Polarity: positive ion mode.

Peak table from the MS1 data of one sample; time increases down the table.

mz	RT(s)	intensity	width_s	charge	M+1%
169.974	243	1.1e1	7	-	-
158.004	243	2.1e1	4	-	-
416.240	243	1.8e1	2	-	-
422.073	245	1.5e1	5	-	-
110.024	245	9.1e0	6	-	-
595.160	246	3.3e1	4	-	-
154.995	247	1.6e1	6	-	-
563.213	247	8.9e0	3	-	-
159.964	247	7.1e0	5	-	-
431.108	247	3.2e1	4	-	-
100.508	247	1.2e1	4	-	-
159.104	248	1.4e1	3	-	-
329.069	248	8.7e0	3	-	-
102.014	248	4.1e0	8	-	-
131.971	248	4.1e0	3	-	-
587.141	249	3.7e1	3	-	-
653.232	249	1.1e1	3	-	-
528.045	249	9.1e0	3	-	-
591.610	250	3.9e1	3	-	-
310.039	250	3.3e1	3	-	-
603.111	250	2.8e1	5	-	-
1748.382	250	2.2e1	3	-	-
588.133	250	1.6e1	3	-	-
662.081	250	6.1e0	3	-	-
300.527	250	3.0e0	4	-	-
184.995	250	6.1e0	3	-	-
370.166	252	4.1e0	5	-	-
159.968	252	1.1e1	3	-	-
102.103	252	6.1e0	4	-	-
169.981	253	1.2e1	4	-	-
177.062	253	1.0e1	4	-	-
533.163	253	7.1e0	4	-	-
115.966	254	1.4e1	9	-	-
110.019	254	1.3e1	12	-	-
127.044	254	4.1e0	4	-	-
452.240	254	7.1e0	2	-	-
128.957	255	3.9e1	5	-	-
326.050	256	1.4e1	3	-	-
623.132	257	1.0e1	5	-	-
620.134	257	8.1e0	3	-	-
